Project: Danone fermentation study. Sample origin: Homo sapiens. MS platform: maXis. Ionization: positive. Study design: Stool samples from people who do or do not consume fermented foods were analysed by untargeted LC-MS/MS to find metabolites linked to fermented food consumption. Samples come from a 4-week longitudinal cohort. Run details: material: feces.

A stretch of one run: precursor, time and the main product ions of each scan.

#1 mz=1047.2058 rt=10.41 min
| m/z | rel. int. |
|---|---|
| 1047.207 | 100 |
| 226.950 | 27 |
| 362.924 | 10 |
| 430.911 | 8 |
| 158.963 | 7 |
| 1019.211 | 6 |
| 907.838 | 6 |
| 1045.241 | 6 |
| 1023.697 | 5 |
| 1024.160 | 4 |
| 1018.679 | 4 |
| 1044.224 | 4 |
| 1025.203 | 4 |
| 498.902 | 3 |
| 1024.198 | 3 |
| 447.906 | 3 |
| 1045.364 | 3 |
| 770.844 | 3 |
| 1024.697 | 3 |
| 573.171 | 3 |
| 861.267 | 3 |
| 838.840 | 3 |

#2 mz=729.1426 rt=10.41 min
| m/z | rel. int. |
|---|---|
| 685.437 | 100 |
| 686.440 | 48 |
| 706.147 | 20 |
| 727.477 | 19 |
| 705.464 | 19 |
| 705.796 | 15 |
| 706.482 | 15 |
| 706.814 | 9 |
| 226.952 | 8 |
| 687.444 | 8 |
| 725.821 | 6 |
| 158.963 | 4 |
| 686.356 | 4 |
| 698.468 | 4 |
| 362.942 | 3 |
| 686.509 | 3 |
| 652.450 | 3 |
| 727.326 | 3 |
| 707.136 | 3 |
| 420.889 | 3 |
| 704.474 | 3 |
| 705.731 | 3 |

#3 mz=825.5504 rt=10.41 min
| m/z | rel. int. |
|---|---|
| 803.225 | 100 |
| 802.890 | 83 |
| 803.551 | 58 |
| 226.950 | 56 |
| 821.886 | 49 |
| 822.228 | 44 |
| 823.551 | 43 |
| 821.562 | 27 |
| 158.961 | 21 |
| 804.031 | 19 |
| 362.934 | 17 |
| 822.552 | 14 |
| 804.233 | 14 |
| 686.439 | 14 |
| 498.897 | 13 |
| 791.591 | 13 |
| 803.873 | 13 |
| 90.976 | 11 |
| 803.153 | 11 |
| 821.505 | 11 |
| 324.053 | 11 |
| 216.921 | 10 |

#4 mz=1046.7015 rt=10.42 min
| m/z | rel. int. |
|---|---|
| 1046.706 | 100 |
| 226.950 | 34 |
| 430.908 | 16 |
| 1044.729 | 11 |
| 362.924 | 8 |
| 87.042 | 8 |
| 1044.234 | 8 |
| 1024.706 | 7 |
| 498.905 | 7 |
| 838.819 | 7 |
| 1023.686 | 6 |
| 158.959 | 6 |
| 243.939 | 6 |
| 906.866 | 6 |
| 90.975 | 5 |
| 1019.185 | 5 |
| 1024.200 | 5 |
| 566.903 | 5 |
| 1017.720 | 5 |
| 906.825 | 4 |
| 936.628 | 4 |
| 327.222 | 4 |

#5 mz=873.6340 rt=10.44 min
| m/z | rel. int. |
|---|---|
| 559.518 | 100 |
| 560.518 | 49 |
| 226.951 | 33 |
| 158.965 | 14 |
| 561.522 | 10 |
| 430.910 | 10 |
| 498.901 | 9 |
| 870.603 | 9 |
| 362.922 | 6 |
| 337.107 | 6 |
| 566.881 | 6 |
| 634.866 | 4 |
| 227.956 | 3 |
| 869.643 | 3 |
| 869.583 | 3 |
| 243.942 | 3 |
| 559.057 | 3 |
| 83.066 | 3 |
| 702.869 | 3 |
| 212.158 | 2 |
| 213.112 | 2 |
| 216.921 | 2 |

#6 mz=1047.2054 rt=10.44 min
| m/z | rel. int. |
|---|---|
| 1047.206 | 100 |
| 226.949 | 21 |
| 430.910 | 8 |
| 362.923 | 7 |
| 1023.706 | 6 |
| 1019.217 | 4 |
| 1044.741 | 4 |
| 1024.202 | 4 |
| 1044.219 | 3 |
| 228.956 | 3 |
| 860.942 | 3 |
| 906.824 | 3 |
| 995.173 | 3 |
| 1018.699 | 3 |
| 499.908 | 3 |
| 770.858 | 3 |
| 216.925 | 3 |
| 265.966 | 3 |
| 1043.671 | 3 |
| 1018.191 | 2 |
| 1025.702 | 2 |
| 401.970 | 2 |

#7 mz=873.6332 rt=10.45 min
| m/z | rel. int. |
|---|---|
| 559.517 | 100 |
| 560.518 | 34 |
| 226.952 | 17 |
| 561.524 | 7 |
| 430.911 | 5 |
| 566.894 | 5 |
| 158.963 | 4 |
| 337.101 | 3 |
| 362.928 | 3 |
| 843.572 | 2 |
| 850.086 | 2 |
| 849.595 | 2 |
| 338.110 | 2 |
| 559.660 | 2 |
| 559.423 | 2 |
| 870.601 | 2 |
| 615.494 | 2 |
| 498.895 | 2 |
| 844.786 | 1 |
| 217.100 | 1 |
| 869.383 | 1 |
| 560.414 | 1 |

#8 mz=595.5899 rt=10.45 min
| m/z | rel. int. |
|---|---|
| 226.951 | 100 |
| 362.926 | 23 |
| 90.978 | 15 |
| 430.915 | 13 |
| 294.945 | 13 |
| 158.962 | 10 |
| 595.592 | 10 |
| 252.870 | 10 |
| 325.897 | 10 |
| 341.726 | 8 |
| 326.173 | 8 |
| 310.311 | 8 |
| 250.163 | 7 |
| 259.004 | 7 |
| 402.061 | 7 |
| 593.729 | 7 |
| 255.064 | 7 |
| 365.134 | 6 |
| 412.855 | 6 |
| 168.898 | 6 |
| 341.353 | 6 |
| 165.922 | 6 |

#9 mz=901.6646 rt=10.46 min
| m/z | rel. int. |
|---|---|
| 559.518 | 100 |
| 226.950 | 47 |
| 560.522 | 45 |
| 362.927 | 20 |
| 158.962 | 11 |
| 365.137 | 9 |
| 561.527 | 7 |
| 861.267 | 6 |
| 899.304 | 5 |
| 430.918 | 5 |
| 880.264 | 5 |
| 366.131 | 5 |
| 634.879 | 4 |
| 899.620 | 4 |
| 879.613 | 4 |
| 803.236 | 4 |
| 899.591 | 4 |
| 227.953 | 3 |
| 702.875 | 3 |
| 705.465 | 3 |
| 770.867 | 3 |
| 899.232 | 3 |

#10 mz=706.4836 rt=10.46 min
| m/z | rel. int. |
|---|---|
| 706.484 | 100 |
| 226.952 | 13 |
| 430.912 | 11 |
| 704.478 | 5 |
| 365.140 | 4 |
| 686.805 | 4 |
| 158.965 | 4 |
| 362.927 | 3 |
| 704.147 | 3 |
| 704.972 | 3 |
| 498.901 | 3 |
| 431.928 | 2 |
| 690.799 | 2 |
| 267.180 | 2 |
| 704.824 | 2 |
| 687.135 | 1 |
| 438.292 | 1 |
| 175.137 | 1 |
| 373.248 | 1 |
| 685.981 | 1 |

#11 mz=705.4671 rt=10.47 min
| m/z | rel. int. |
|---|---|
| 705.468 | 100 |
| 226.951 | 44 |
| 430.914 | 17 |
| 158.964 | 14 |
| 703.822 | 9 |
| 362.924 | 7 |
| 90.977 | 5 |
| 566.897 | 4 |
| 686.799 | 3 |
| 687.144 | 3 |
| 686.314 | 3 |
| 255.155 | 3 |
| 703.476 | 3 |
| 365.134 | 3 |
| 690.801 | 3 |
| 567.847 | 3 |
| 81.031 | 3 |

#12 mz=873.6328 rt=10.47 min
| m/z | rel. int. |
|---|---|
| 559.517 | 100 |
| 560.520 | 38 |
| 226.951 | 19 |
| 561.531 | 7 |
| 566.889 | 6 |
| 337.099 | 5 |
| 430.914 | 5 |
| 498.902 | 4 |
| 362.924 | 3 |
| 849.558 | 3 |
| 870.950 | 2 |
| 870.276 | 2 |
| 158.965 | 2 |
| 294.938 | 2 |
| 793.281 | 2 |
| 844.054 | 2 |
| 712.466 | 2 |
| 705.468 | 2 |
| 200.124 | 2 |
| 634.903 | 2 |
| 702.463 | 1 |
| 487.018 | 1 |

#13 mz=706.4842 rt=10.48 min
| m/z | rel. int. |
|---|---|
| 706.485 | 100 |
| 226.951 | 9 |
| 430.917 | 6 |
| 704.484 | 5 |
| 362.925 | 4 |
| 704.835 | 4 |
| 498.899 | 3 |
| 158.962 | 2 |
| 704.138 | 2 |
| 365.134 | 1 |
| 566.884 | 1 |
| 703.823 | 1 |
| 117.092 | 1 |
| 686.118 | 1 |
| 690.132 | 1 |
| 704.957 | 1 |
| 434.951 | 1 |
| 313.197 | 1 |
| 704.375 | 1 |
| 294.938 | 1 |
| 370.255 | 1 |
| 87.041 | 1 |

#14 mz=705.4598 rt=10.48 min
| m/z | rel. int. |
|---|---|
| 705.466 | 100 |
| 226.951 | 50 |
| 430.914 | 26 |
| 158.964 | 15 |
| 362.924 | 11 |
| 365.133 | 8 |
| 498.901 | 8 |
| 566.886 | 5 |
| 690.465 | 5 |
| 438.294 | 4 |
| 294.939 | 4 |
| 380.251 | 4 |
| 467.322 | 4 |
| 431.922 | 4 |
| 525.357 | 3 |
| 703.822 | 3 |
| 686.798 | 3 |
| 669.943 | 3 |
| 505.326 | 3 |
| 75.998 | 3 |

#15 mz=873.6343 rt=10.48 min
| m/z | rel. int. |
|---|---|
| 559.518 | 100 |
| 560.519 | 37 |
| 226.951 | 28 |
| 430.912 | 9 |
| 337.102 | 8 |
| 158.964 | 6 |
| 566.891 | 6 |
| 873.635 | 6 |
| 849.566 | 5 |
| 561.525 | 5 |
| 200.957 | 4 |
| 560.461 | 4 |
| 870.588 | 3 |
| 212.159 | 3 |
| 498.910 | 3 |
| 507.993 | 3 |
| 337.134 | 3 |
| 238.946 | 3 |
| 559.629 | 3 |
| 252.883 | 3 |
| 265.960 | 3 |
| 537.913 | 3 |

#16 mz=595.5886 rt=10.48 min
| m/z | rel. int. |
|---|---|
| 226.951 | 100 |
| 158.963 | 69 |
| 90.977 | 29 |
| 595.593 | 17 |
| 430.924 | 16 |
| 184.889 | 15 |
| 313.329 | 15 |
| 255.049 | 13 |
| 362.103 | 11 |
| 456.834 | 11 |
| 388.851 | 10 |
| 140.069 | 9 |
| 190.967 | 9 |
| 578.401 | 9 |
| 200.952 | 8 |
| 362.926 | 8 |
| 538.483 | 8 |
| 389.974 | 8 |
| 459.209 | 8 |
| 555.003 | 7 |
| 593.135 | 7 |
| 356.351 | 7 |

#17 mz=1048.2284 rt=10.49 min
| m/z | rel. int. |
|---|---|
| 1046.706 | 100 |
| 1048.229 | 93 |
| 226.951 | 13 |
| 1024.204 | 7 |
| 1044.735 | 6 |
| 158.970 | 5 |
| 1024.705 | 5 |
| 1046.248 | 5 |
| 1023.692 | 5 |
| 1045.736 | 4 |
| 298.973 | 4 |
| 1045.782 | 4 |
| 362.926 | 4 |
| 1003.818 | 4 |
| 1044.207 | 4 |
| 1045.236 | 3 |
| 910.947 | 3 |
| 229.154 | 3 |
| 1025.207 | 2 |
| 430.918 | 2 |
| 461.186 | 2 |
| 915.935 | 2 |

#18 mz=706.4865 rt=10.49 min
| m/z | rel. int. |
|---|---|
| 706.484 | 100 |
| 226.949 | 9 |
| 430.913 | 6 |
| 704.477 | 3 |
| 362.923 | 3 |
| 158.962 | 3 |
| 365.137 | 3 |
| 498.902 | 2 |
| 704.832 | 2 |
| 704.152 | 1 |
| 431.917 | 1 |
| 686.801 | 1 |
| 344.906 | 1 |
| 286.841 | 1 |
| 703.801 | 1 |
| 90.977 | 1 |
| 294.936 | 1 |
| 687.142 | 1 |
| 704.613 | 1 |
| 371.244 | 1 |
| 227.954 | 1 |
| 566.872 | 1 |

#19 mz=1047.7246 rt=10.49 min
| m/z | rel. int. |
|---|---|
| 1047.722 | 100 |
| 226.951 | 20 |
| 158.963 | 7 |
| 430.912 | 5 |
| 1044.729 | 5 |
| 87.043 | 4 |
| 1024.707 | 4 |
| 1044.213 | 4 |
| 337.105 | 3 |
| 1024.219 | 3 |
| 1018.162 | 3 |
| 1023.694 | 3 |
| 270.975 | 3 |
| 362.915 | 3 |
| 1025.220 | 3 |
| 1045.278 | 3 |
| 634.876 | 2 |
| 543.999 | 2 |
| 437.879 | 2 |
| 689.435 | 2 |
| 705.475 | 2 |
| 736.727 | 2 |

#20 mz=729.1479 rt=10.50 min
| m/z | rel. int. |
|---|---|
| 685.434 | 100 |
| 706.154 | 83 |
| 706.488 | 83 |
| 706.824 | 67 |
| 686.443 | 64 |
| 705.465 | 45 |
| 727.478 | 39 |
| 705.809 | 24 |
| 707.153 | 22 |
| 226.953 | 16 |
| 725.514 | 13 |
| 687.445 | 13 |
| 158.966 | 12 |
| 252.872 | 8 |
| 726.169 | 8 |
| 686.379 | 8 |
| 216.921 | 7 |
| 687.679 | 6 |
| 184.886 | 6 |
| 90.978 | 6 |
| 362.926 | 6 |
| 725.154 | 5 |

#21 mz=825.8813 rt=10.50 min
| m/z | rel. int. |
|---|---|
| 802.893 | 100 |
| 803.218 | 95 |
| 803.560 | 82 |
| 821.893 | 75 |
| 822.232 | 72 |
| 822.557 | 61 |
| 226.952 | 50 |
| 821.558 | 37 |
| 803.894 | 31 |
| 823.551 | 26 |
| 822.866 | 24 |
| 559.524 | 23 |
| 802.530 | 17 |
| 823.211 | 13 |
| 90.976 | 12 |
| 824.197 | 11 |
| 756.328 | 11 |
| 758.856 | 10 |
| 352.905 | 10 |
| 522.754 | 10 |
| 230.982 | 9 |
| 821.415 | 9 |

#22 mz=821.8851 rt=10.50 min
| m/z | rel. int. |
|---|---|
| 821.896 | 100 |
| 802.889 | 94 |
| 803.224 | 86 |
| 226.949 | 63 |
| 803.559 | 52 |
| 787.544 | 32 |
| 803.893 | 28 |
| 158.965 | 20 |
| 685.424 | 19 |
| 515.869 | 18 |
| 819.891 | 18 |
| 786.042 | 17 |
| 559.520 | 15 |
| 437.185 | 14 |
| 804.226 | 14 |
| 362.926 | 13 |
| 329.258 | 13 |
| 399.285 | 13 |
| 802.835 | 13 |
| 410.976 | 12 |
| 803.480 | 12 |
| 440.359 | 11 |

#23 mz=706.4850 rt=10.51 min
| m/z | rel. int. |
|---|---|
| 706.484 | 100 |
| 430.915 | 8 |
| 226.952 | 6 |
| 362.927 | 3 |
| 158.962 | 2 |
| 498.897 | 2 |
| 704.832 | 2 |
| 704.474 | 2 |
| 365.134 | 2 |
| 703.811 | 2 |
| 704.137 | 1 |
| 704.432 | 1 |
| 294.937 | 1 |
| 704.185 | 1 |
| 690.808 | 1 |
| 325.221 | 1 |
| 366.144 | 1 |
| 99.081 | 1 |
| 286.860 | 1 |
| 175.129 | 1 |
| 679.467 | 1 |
| 431.913 | 1 |

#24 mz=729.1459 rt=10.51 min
| m/z | rel. int. |
|---|---|
| 685.434 | 100 |
| 706.150 | 86 |
| 706.486 | 82 |
| 686.440 | 44 |
| 706.819 | 43 |
| 727.478 | 36 |
| 705.802 | 30 |
| 705.473 | 27 |
| 707.151 | 22 |
| 226.953 | 18 |
| 725.830 | 15 |
| 687.450 | 12 |
| 707.497 | 12 |
| 725.478 | 10 |
| 726.165 | 7 |
| 726.506 | 5 |
| 256.962 | 5 |
| 158.963 | 5 |
| 725.592 | 4 |
| 184.890 | 4 |
| 727.387 | 4 |
| 725.158 | 4 |

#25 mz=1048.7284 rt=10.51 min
| m/z | rel. int. |
|---|---|
| 1047.207 | 100 |
| 1046.698 | 71 |
| 1048.732 | 58 |
| 226.949 | 8 |
| 430.918 | 7 |
| 1024.209 | 6 |
| 1044.720 | 4 |
| 1023.707 | 4 |
| 1046.592 | 4 |
| 1019.187 | 4 |
| 1045.768 | 4 |
| 1017.667 | 4 |
| 1018.695 | 4 |
| 1045.919 | 4 |
| 884.826 | 3 |
| 265.967 | 3 |
| 737.509 | 3 |
| 803.248 | 3 |
| 1006.692 | 3 |
| 1047.087 | 3 |
| 840.885 | 3 |
| 651.093 | 3 |

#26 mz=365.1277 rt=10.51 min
| m/z | rel. int. |
|---|---|
| 90.977 | 100 |
| 226.952 | 93 |
| 158.964 | 59 |
| 105.033 | 6 |
| 363.244 | 6 |
| 197.973 | 6 |
| 243.099 | 4 |
| 184.890 | 4 |
| 162.047 | 4 |
| 307.153 | 4 |
| 296.999 | 3 |
| 294.901 | 3 |
| 363.157 | 3 |
| 147.004 | 3 |
| 244.099 | 3 |
| 227.023 | 3 |
| 87.044 | 3 |
| 129.987 | 3 |
| 319.170 | 2 |
| 284.296 | 2 |
| 279.998 | 2 |
| 345.302 | 2 |

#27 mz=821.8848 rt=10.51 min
| m/z | rel. int. |
|---|---|
| 821.888 | 100 |
| 803.218 | 39 |
| 802.891 | 38 |
| 803.546 | 24 |
| 226.954 | 23 |
| 820.231 | 20 |
| 803.886 | 17 |
| 802.839 | 14 |
| 804.215 | 13 |
| 785.524 | 10 |
| 265.961 | 10 |
| 706.141 | 8 |
| 802.225 | 8 |
| 802.549 | 7 |
| 686.446 | 7 |
| 786.011 | 7 |
| 197.120 | 7 |
| 521.291 | 7 |
| 652.466 | 7 |
| 255.155 | 7 |
| 447.909 | 7 |
| 759.440 | 7 |

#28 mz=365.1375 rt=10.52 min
| m/z | rel. int. |
|---|---|
| 365.135 | 100 |
| 226.951 | 24 |
| 90.977 | 18 |
| 158.963 | 17 |
| 363.253 | 2 |
| 113.044 | 1 |
| 299.048 | 1 |
| 294.941 | 1 |
| 252.878 | 1 |
| 176.976 | 1 |
| 238.945 | 1 |
| 298.979 | 1 |
| 225.970 | 1 |
| 309.790 | 1 |
| 243.103 | 1 |
| 118.970 | 1 |

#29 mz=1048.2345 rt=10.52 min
| m/z | rel. int. |
|---|---|
| 1048.233 | 100 |
| 1046.706 | 68 |
| 226.951 | 13 |
| 158.964 | 7 |
| 1024.205 | 6 |
| 1045.235 | 6 |
| 1045.762 | 6 |
| 1023.711 | 4 |
| 1044.245 | 4 |
| 1025.206 | 3 |
| 1044.724 | 3 |
| 960.666 | 3 |
| 1009.689 | 2 |
| 1046.609 | 2 |
| 546.351 | 2 |
| 703.877 | 2 |
| 868.138 | 2 |
| 157.108 | 2 |
| 498.915 | 2 |
| 313.196 | 2 |
| 545.376 | 2 |
| 592.974 | 2 |

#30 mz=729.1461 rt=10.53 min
| m/z | rel. int. |
|---|---|
| 685.436 | 100 |
| 706.486 | 57 |
| 706.822 | 53 |
| 706.146 | 47 |
| 686.439 | 39 |
| 727.469 | 36 |
| 705.466 | 23 |
| 705.802 | 18 |
| 707.140 | 13 |
| 725.501 | 11 |
| 707.488 | 11 |
| 687.439 | 11 |
| 226.954 | 9 |
| 158.965 | 7 |
| 430.906 | 6 |
| 707.821 | 5 |
| 725.861 | 5 |
| 725.156 | 5 |
| 726.583 | 4 |
| 710.487 | 4 |
| 724.804 | 4 |
| 727.539 | 3 |

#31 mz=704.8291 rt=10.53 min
| m/z | rel. int. |
|---|---|
| 226.951 | 100 |
| 430.915 | 42 |
| 158.965 | 33 |
| 362.926 | 33 |
| 498.904 | 13 |
| 566.893 | 12 |
| 365.139 | 10 |
| 294.937 | 9 |
| 431.918 | 8 |
| 677.451 | 7 |
| 87.046 | 7 |
| 81.032 | 7 |
| 380.262 | 6 |
| 686.134 | 6 |
| 175.130 | 6 |
| 306.207 | 6 |
| 496.331 | 6 |
| 505.355 | 5 |
| 687.475 | 5 |
| 686.724 | 5 |

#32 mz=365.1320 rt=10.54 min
| m/z | rel. int. |
|---|---|
| 365.136 | 100 |
| 226.951 | 28 |
| 158.963 | 21 |
| 90.977 | 20 |
| 363.244 | 3 |
| 228.957 | 2 |
| 227.957 | 1 |
| 162.993 | 1 |
| 159.955 | 1 |
| 160.970 | 1 |
| 158.922 | 1 |
| 226.901 | 1 |
| 243.104 | 1 |
| 229.076 | 1 |
| 101.072 | 1 |
| 184.998 | 1 |
| 363.168 | 1 |
| 108.982 | 1 |

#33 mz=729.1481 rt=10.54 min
| m/z | rel. int. |
|---|---|
| 685.432 | 100 |
| 706.486 | 85 |
| 706.817 | 73 |
| 706.152 | 67 |
| 727.476 | 41 |
| 686.438 | 40 |
| 705.470 | 28 |
| 707.154 | 26 |
| 705.799 | 18 |
| 725.475 | 17 |
| 725.818 | 15 |
| 687.444 | 12 |
| 726.150 | 10 |
| 725.144 | 9 |
| 226.950 | 8 |
| 707.820 | 6 |
| 706.668 | 6 |
| 705.708 | 4 |
| 430.905 | 4 |
| 727.623 | 4 |
| 420.903 | 4 |
| 226.912 | 4 |

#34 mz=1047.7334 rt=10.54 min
| m/z | rel. int. |
|---|---|
| 1047.728 | 100 |
| 226.951 | 18 |
| 362.928 | 4 |
| 1044.237 | 4 |
| 1045.264 | 4 |
| 158.963 | 4 |
| 498.895 | 4 |
| 1045.743 | 3 |
| 469.926 | 3 |
| 1045.164 | 3 |
| 430.918 | 3 |
| 737.505 | 3 |
| 770.765 | 3 |
| 175.131 | 3 |
| 337.105 | 3 |
| 1023.711 | 3 |
| 1018.174 | 2 |
| 1045.681 | 2 |
| 789.302 | 2 |
| 1039.880 | 2 |
| 786.940 | 2 |
| 992.838 | 2 |

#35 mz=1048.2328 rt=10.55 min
| m/z | rel. int. |
|---|---|
| 1048.229 | 100 |
| 1046.701 | 26 |
| 226.953 | 10 |
| 1046.620 | 7 |
| 1045.255 | 5 |
| 1023.699 | 4 |
| 1044.730 | 3 |
| 1024.690 | 3 |
| 158.964 | 3 |
| 1045.734 | 2 |
| 362.926 | 2 |
| 389.254 | 2 |
| 1044.198 | 2 |
| 1010.592 | 2 |
| 1046.195 | 2 |
| 634.319 | 2 |
| 331.217 | 2 |
| 566.872 | 2 |
| 977.208 | 2 |
| 1016.444 | 2 |
| 1045.318 | 2 |
| 474.365 | 1 |

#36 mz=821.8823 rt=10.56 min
| m/z | rel. int. |
|---|---|
| 821.882 | 100 |
| 803.548 | 36 |
| 803.217 | 30 |
| 802.892 | 28 |
| 226.950 | 26 |
| 803.893 | 14 |
| 87.048 | 12 |
| 686.431 | 12 |
| 806.548 | 11 |
| 566.907 | 10 |
| 163.000 | 10 |
| 90.978 | 10 |
| 265.962 | 9 |
| 430.907 | 9 |
| 802.532 | 7 |
| 818.083 | 7 |
| 362.926 | 7 |
| 786.035 | 7 |
| 819.523 | 7 |
| 158.961 | 6 |
| 796.748 | 6 |
| 129.986 | 6 |

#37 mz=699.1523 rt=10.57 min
| m/z | rel. int. |
|---|---|
| 226.952 | 100 |
| 430.914 | 86 |
| 158.964 | 36 |
| 362.924 | 35 |
| 380.245 | 21 |
| 566.881 | 20 |
| 498.902 | 16 |
| 525.360 | 16 |
| 696.474 | 16 |
| 87.043 | 16 |
| 695.478 | 13 |
| 267.173 | 12 |
| 680.723 | 12 |
| 695.983 | 12 |
| 157.102 | 12 |
| 438.290 | 11 |
| 311.300 | 10 |
| 679.469 | 10 |
| 273.183 | 10 |
| 90.977 | 10 |
| 115.071 | 10 |
| 294.935 | 9 |

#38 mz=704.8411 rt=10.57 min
| m/z | rel. int. |
|---|---|
| 226.951 | 100 |
| 430.912 | 72 |
| 362.929 | 27 |
| 158.964 | 22 |
| 498.905 | 15 |
| 365.133 | 13 |
| 566.890 | 10 |
| 247.828 | 10 |
| 704.837 | 9 |
| 545.377 | 8 |
| 686.456 | 7 |
| 227.952 | 7 |
| 389.243 | 7 |
| 267.178 | 6 |
| 363.929 | 6 |
| 313.207 | 6 |
| 90.976 | 6 |
| 505.319 | 6 |
| 691.279 | 5 |
| 669.424 | 5 |
| 621.421 | 5 |

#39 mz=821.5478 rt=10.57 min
| m/z | rel. int. |
|---|---|
| 821.553 | 100 |
| 803.223 | 77 |
| 802.890 | 48 |
| 226.953 | 33 |
| 803.555 | 32 |
| 362.930 | 15 |
| 785.524 | 14 |
| 567.890 | 13 |
| 90.977 | 12 |
| 685.439 | 12 |
| 818.735 | 12 |
| 792.873 | 9 |
| 548.919 | 9 |
| 778.889 | 9 |
| 807.215 | 8 |
| 566.879 | 8 |
| 819.515 | 8 |
| 688.861 | 8 |
| 515.883 | 8 |
| 806.062 | 8 |
| 200.952 | 7 |
| 786.007 | 7 |

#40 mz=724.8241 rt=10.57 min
| m/z | rel. int. |
|---|---|
| 685.435 | 100 |
| 706.152 | 86 |
| 706.489 | 73 |
| 706.818 | 68 |
| 724.815 | 53 |
| 686.440 | 47 |
| 707.154 | 23 |
| 705.464 | 15 |
| 721.499 | 15 |
| 722.514 | 11 |
| 226.953 | 10 |
| 705.819 | 10 |
| 707.504 | 7 |
| 239.981 | 7 |
| 685.366 | 6 |
| 420.888 | 6 |
| 362.913 | 5 |
| 686.501 | 5 |
| 709.759 | 5 |
| 316.206 | 5 |
| 322.215 | 5 |
| 706.052 | 5 |

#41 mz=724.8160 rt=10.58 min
| m/z | rel. int. |
|---|---|
| 685.435 | 100 |
| 706.149 | 88 |
| 706.482 | 72 |
| 724.822 | 54 |
| 686.439 | 44 |
| 706.832 | 27 |
| 707.161 | 17 |
| 721.499 | 15 |
| 226.945 | 13 |
| 707.493 | 13 |
| 687.444 | 9 |
| 722.510 | 9 |
| 420.889 | 9 |
| 705.804 | 8 |
| 685.378 | 8 |
| 705.458 | 7 |
| 706.296 | 7 |
| 680.171 | 6 |
| 216.928 | 6 |
| 723.183 | 5 |
| 679.468 | 5 |
| 722.690 | 5 |

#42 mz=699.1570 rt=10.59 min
| m/z | rel. int. |
|---|---|
| 226.950 | 100 |
| 430.913 | 56 |
| 158.966 | 31 |
| 362.928 | 18 |
| 566.894 | 15 |
| 695.483 | 15 |
| 247.831 | 11 |
| 306.204 | 9 |
| 244.161 | 9 |
| 696.451 | 9 |
| 302.208 | 8 |
| 175.126 | 8 |
| 267.837 | 8 |
| 429.281 | 7 |
| 409.262 | 7 |
| 525.848 | 7 |
| 671.540 | 7 |
| 248.165 | 7 |
| 380.253 | 7 |
| 525.365 | 7 |
| 555.385 | 7 |
| 467.803 | 6 |

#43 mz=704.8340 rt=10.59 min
| m/z | rel. int. |
|---|---|
| 226.952 | 100 |
| 430.912 | 58 |
| 158.963 | 34 |
| 362.928 | 27 |
| 498.897 | 15 |
| 365.137 | 15 |
| 505.337 | 12 |
| 90.977 | 8 |
| 704.836 | 8 |
| 680.461 | 8 |
| 267.173 | 8 |
| 566.897 | 7 |
| 447.293 | 7 |
| 305.874 | 6 |
| 186.123 | 6 |
| 302.207 | 6 |
| 200.950 | 5 |
| 438.277 | 5 |
| 294.940 | 5 |
| 409.761 | 5 |
| 431.918 | 5 |
| 574.398 | 5 |

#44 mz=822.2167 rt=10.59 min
| m/z | rel. int. |
|---|---|
| 822.223 | 100 |
| 226.949 | 76 |
| 803.216 | 66 |
| 802.882 | 57 |
| 803.559 | 43 |
| 706.489 | 23 |
| 430.916 | 22 |
| 685.445 | 19 |
| 706.151 | 19 |
| 764.835 | 19 |
| 803.889 | 18 |
| 785.500 | 16 |
| 583.880 | 16 |
| 820.258 | 14 |
| 820.535 | 13 |
| 707.540 | 13 |
| 819.907 | 13 |
| 802.955 | 12 |
| 803.343 | 12 |
| 818.584 | 12 |
| 343.223 | 11 |
| 811.348 | 11 |

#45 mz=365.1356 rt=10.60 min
| m/z | rel. int. |
|---|---|
| 365.135 | 100 |
| 226.952 | 22 |
| 90.976 | 21 |
| 158.963 | 17 |
| 363.241 | 1 |
| 363.172 | 1 |
| 161.016 | 1 |
| 227.945 | 1 |
| 230.981 | 1 |
| 298.986 | 1 |
| 227.040 | 1 |
| 228.950 | 1 |
| 355.968 | 1 |
| 243.099 | 1 |
| 319.058 | 1 |
| 330.079 | 1 |
| 159.963 | 1 |
| 160.964 | 1 |
| 230.956 | 1 |
| 140.975 | 1 |
| 217.122 | 1 |
| 363.208 | 1 |

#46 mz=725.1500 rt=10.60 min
| m/z | rel. int. |
|---|---|
| 685.435 | 100 |
| 706.482 | 65 |
| 725.149 | 56 |
| 706.150 | 50 |
| 686.435 | 32 |
| 706.823 | 25 |
| 226.948 | 20 |
| 707.151 | 12 |
| 721.499 | 10 |
| 723.495 | 9 |
| 362.925 | 6 |
| 707.495 | 6 |
| 706.654 | 6 |
| 270.976 | 5 |
| 687.444 | 5 |
| 722.631 | 5 |
| 140.074 | 5 |
| 90.976 | 4 |
| 201.123 | 4 |
| 706.044 | 4 |
| 216.926 | 4 |
| 670.108 | 4 |

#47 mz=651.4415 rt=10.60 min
| m/z | rel. int. |
|---|---|
| 337.106 | 100 |
| 651.442 | 53 |
| 226.950 | 27 |
| 338.110 | 20 |
| 648.437 | 12 |
| 158.966 | 12 |
| 362.925 | 6 |
| 648.116 | 6 |
| 447.916 | 4 |
| 647.920 | 4 |
| 337.044 | 4 |
| 645.408 | 3 |
| 312.987 | 3 |
| 162.998 | 3 |
| 541.230 | 3 |
| 622.215 | 3 |
| 649.388 | 3 |
| 242.848 | 3 |
| 648.766 | 3 |
| 649.443 | 3 |
| 175.074 | 3 |
| 279.180 | 3 |

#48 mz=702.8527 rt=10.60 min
| m/z | rel. int. |
|---|---|
| 226.951 | 100 |
| 430.913 | 58 |
| 158.963 | 21 |
| 362.922 | 17 |
| 566.885 | 14 |
| 498.901 | 14 |
| 699.476 | 12 |
| 117.091 | 9 |
| 342.221 | 9 |
| 698.950 | 7 |
| 699.953 | 7 |
| 248.162 | 7 |
| 496.334 | 6 |
| 525.354 | 6 |
| 468.307 | 6 |
| 286.853 | 5 |
| 447.286 | 5 |
| 365.129 | 5 |
| 525.849 | 5 |
| 431.907 | 5 |
| 438.291 | 5 |
| 389.265 | 5 |

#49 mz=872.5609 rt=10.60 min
| m/z | rel. int. |
|---|---|
| 226.950 | 100 |
| 872.574 | 55 |
| 566.891 | 43 |
| 559.522 | 42 |
| 158.961 | 35 |
| 430.910 | 24 |
| 362.927 | 18 |
| 498.902 | 18 |
| 559.467 | 16 |
| 870.625 | 16 |
| 870.782 | 12 |
| 243.939 | 11 |
| 634.876 | 11 |
| 868.624 | 9 |
| 850.068 | 9 |
| 702.871 | 8 |
| 868.580 | 8 |
| 855.782 | 8 |
| 337.107 | 8 |
| 560.514 | 8 |
| 827.047 | 8 |
| 870.259 | 8 |

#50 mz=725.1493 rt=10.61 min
| m/z | rel. int. |
|---|---|
| 725.154 | 100 |
| 706.152 | 94 |
| 685.438 | 81 |
| 706.489 | 60 |
| 706.819 | 48 |
| 707.159 | 24 |
| 686.437 | 22 |
| 687.444 | 13 |
| 158.966 | 10 |
| 707.496 | 10 |
| 705.815 | 10 |
| 226.947 | 9 |
| 685.344 | 7 |
| 705.743 | 7 |
| 707.824 | 6 |
| 723.195 | 6 |
| 362.919 | 5 |
| 721.508 | 5 |
| 721.464 | 5 |
| 232.936 | 4 |
| 663.455 | 4 |
| 709.729 | 4 |

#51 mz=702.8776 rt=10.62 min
| m/z | rel. int. |
|---|---|
| 226.951 | 100 |
| 430.914 | 73 |
| 362.928 | 20 |
| 467.314 | 15 |
| 699.457 | 15 |
| 699.983 | 13 |
| 158.963 | 12 |
| 498.903 | 9 |
| 554.370 | 9 |
| 566.888 | 9 |
| 244.169 | 9 |
| 505.327 | 9 |
| 294.934 | 8 |
| 409.776 | 8 |
| 621.427 | 8 |
| 700.478 | 8 |
| 561.380 | 8 |
| 365.137 | 7 |
| 679.456 | 7 |
| 163.000 | 7 |
| 467.813 | 7 |
| 699.148 | 7 |

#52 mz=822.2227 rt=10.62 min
| m/z | rel. int. |
|---|---|
| 822.224 | 100 |
| 803.218 | 57 |
| 226.952 | 38 |
| 802.888 | 23 |
| 803.578 | 18 |
| 498.897 | 13 |
| 158.965 | 12 |
| 819.541 | 9 |
| 803.907 | 9 |
| 313.200 | 9 |
| 685.462 | 8 |
| 803.872 | 7 |
| 806.529 | 7 |
| 818.556 | 7 |
| 362.918 | 6 |
| 443.267 | 6 |
| 820.547 | 6 |
| 818.617 | 6 |
| 276.209 | 6 |
| 753.723 | 6 |
| 298.967 | 6 |
| 379.935 | 6 |

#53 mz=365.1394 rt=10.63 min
| m/z | rel. int. |
|---|---|
| 365.136 | 100 |
| 158.964 | 21 |
| 90.977 | 20 |
| 226.952 | 20 |
| 363.241 | 2 |
| 159.966 | 1 |
| 161.021 | 1 |
| 243.103 | 1 |
| 105.029 | 1 |
| 91.978 | 1 |
| 102.071 | 1 |
| 337.164 | 1 |
| 239.123 | 1 |
| 298.969 | 1 |
| 300.950 | 1 |
| 305.208 | 1 |
| 228.965 | 1 |
| 182.998 | 1 |
| 331.181 | 1 |
| 95.063 | 1 |
| 184.894 | 1 |
| 252.938 | 1 |

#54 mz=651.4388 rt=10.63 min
| m/z | rel. int. |
|---|---|
| 651.447 | 100 |
| 337.104 | 89 |
| 338.110 | 31 |
| 648.445 | 18 |
| 226.953 | 14 |
| 649.420 | 11 |
| 648.108 | 8 |
| 647.753 | 7 |
| 602.431 | 7 |
| 598.531 | 5 |
| 339.108 | 5 |
| 447.916 | 5 |
| 336.981 | 4 |
| 371.915 | 4 |
| 618.705 | 4 |
| 452.817 | 4 |
| 649.129 | 4 |
| 286.862 | 4 |
| 310.306 | 4 |
| 632.108 | 4 |
| 648.581 | 4 |
| 261.174 | 3 |

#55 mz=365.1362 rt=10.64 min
| m/z | rel. int. |
|---|---|
| 365.136 | 100 |
| 226.952 | 22 |
| 90.977 | 16 |
| 158.964 | 13 |
| 363.247 | 2 |
| 159.970 | 1 |
| 227.956 | 1 |
| 129.989 | 1 |
| 226.903 | 1 |
| 243.084 | 1 |
| 363.175 | 1 |
| 355.183 | 1 |
| 330.855 | 1 |

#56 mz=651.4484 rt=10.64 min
| m/z | rel. int. |
|---|---|
| 337.103 | 100 |
| 651.442 | 66 |
| 338.109 | 16 |
| 226.950 | 16 |
| 158.963 | 14 |
| 447.908 | 10 |
| 175.035 | 10 |
| 243.941 | 10 |
| 648.438 | 9 |
| 648.110 | 8 |
| 362.931 | 7 |
| 649.448 | 6 |
| 379.917 | 6 |
| 430.906 | 5 |
| 515.902 | 4 |
| 647.447 | 4 |
| 613.055 | 4 |
| 649.817 | 4 |
| 200.950 | 4 |
| 378.969 | 4 |
| 278.940 | 4 |
| 311.928 | 4 |

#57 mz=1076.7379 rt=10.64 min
| m/z | rel. int. |
|---|---|
| 1076.734 | 100 |
| 226.950 | 70 |
| 362.923 | 28 |
| 158.963 | 22 |
| 1047.745 | 16 |
| 770.845 | 15 |
| 430.918 | 14 |
| 702.861 | 12 |
| 1073.781 | 12 |
| 988.669 | 11 |
| 294.943 | 10 |
| 352.898 | 10 |
| 566.904 | 9 |
| 1030.703 | 9 |
| 566.869 | 8 |
| 1047.201 | 8 |
| 419.171 | 7 |
| 938.163 | 7 |
| 541.936 | 7 |
| 1023.703 | 7 |
| 1053.217 | 7 |
| 158.937 | 7 |

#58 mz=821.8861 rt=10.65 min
| m/z | rel. int. |
|---|---|
| 821.891 | 100 |
| 803.552 | 56 |
| 226.951 | 46 |
| 802.889 | 40 |
| 803.219 | 40 |
| 803.901 | 13 |
| 820.251 | 11 |
| 90.978 | 11 |
| 806.569 | 9 |
| 786.048 | 9 |
| 498.895 | 8 |
| 819.805 | 7 |
| 158.958 | 7 |
| 177.012 | 7 |
| 814.567 | 7 |
| 706.819 | 6 |
| 736.700 | 6 |
| 794.545 | 6 |
| 430.912 | 6 |
| 685.427 | 6 |
| 799.700 | 6 |
| 804.237 | 6 |

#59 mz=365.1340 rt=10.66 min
| m/z | rel. int. |
|---|---|
| 365.136 | 100 |
| 90.977 | 19 |
| 226.950 | 19 |
| 158.963 | 18 |
| 162.999 | 2 |
| 228.951 | 2 |
| 363.184 | 2 |
| 298.978 | 2 |
| 363.243 | 1 |
| 159.975 | 1 |
| 137.023 | 1 |
| 184.891 | 1 |
| 227.960 | 1 |
| 90.944 | 1 |
| 243.102 | 1 |
| 228.998 | 1 |
| 282.309 | 1 |
| 295.057 | 1 |
| 295.149 | 1 |
| 319.194 | 1 |
| 231.098 | 1 |
| 349.297 | 1 |

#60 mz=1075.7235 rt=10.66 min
| m/z | rel. int. |
|---|---|
| 1075.723 | 100 |
| 226.953 | 46 |
| 430.913 | 32 |
| 362.926 | 28 |
| 770.853 | 20 |
| 158.959 | 12 |
| 1048.215 | 12 |
| 1052.720 | 10 |
| 1047.211 | 8 |
| 906.828 | 8 |
| 227.954 | 7 |
| 1053.711 | 7 |
| 838.847 | 6 |
| 1047.640 | 6 |
| 460.838 | 6 |
| 337.070 | 6 |
| 498.894 | 6 |
| 1047.733 | 6 |
| 1067.699 | 6 |
| 1053.219 | 6 |
| 99.072 | 5 |
| 352.900 | 5 |

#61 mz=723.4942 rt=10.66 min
| m/z | rel. int. |
|---|---|
| 685.438 | 100 |
| 686.438 | 65 |
| 226.952 | 25 |
| 706.152 | 23 |
| 706.485 | 17 |
| 710.161 | 17 |
| 447.899 | 17 |
| 430.916 | 16 |
| 687.434 | 15 |
| 87.043 | 14 |
| 721.641 | 14 |
| 709.810 | 13 |
| 162.997 | 12 |
| 720.484 | 11 |
| 721.489 | 9 |
| 473.286 | 8 |

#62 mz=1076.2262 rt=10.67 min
| m/z | rel. int. |
|---|---|
| 1076.226 | 100 |
| 226.950 | 24 |
| 430.912 | 14 |
| 770.857 | 13 |
| 1073.240 | 9 |
| 702.864 | 9 |
| 838.833 | 9 |
| 362.926 | 7 |
| 158.963 | 6 |
| 1073.756 | 6 |
| 498.908 | 6 |
| 1074.121 | 4 |
| 401.244 | 4 |
| 806.412 | 4 |
| 1047.731 | 4 |
| 939.015 | 4 |
| 1048.251 | 3 |
| 234.273 | 3 |
| 566.872 | 3 |
| 1019.420 | 3 |
| 1067.405 | 3 |
| 1072.399 | 3 |

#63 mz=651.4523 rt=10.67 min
| m/z | rel. int. |
|---|---|
| 337.105 | 100 |
| 338.110 | 26 |
| 648.441 | 13 |
| 649.436 | 12 |
| 226.951 | 10 |
| 648.107 | 9 |
| 158.963 | 7 |
| 379.914 | 7 |
| 107.974 | 6 |
| 243.941 | 5 |
| 648.772 | 4 |
| 268.175 | 4 |
| 647.433 | 4 |
| 401.762 | 4 |
| 438.293 | 4 |
| 447.914 | 4 |
| 339.108 | 4 |
| 338.145 | 3 |
| 159.131 | 3 |
| 226.906 | 3 |
| 622.708 | 3 |
| 306.244 | 3 |
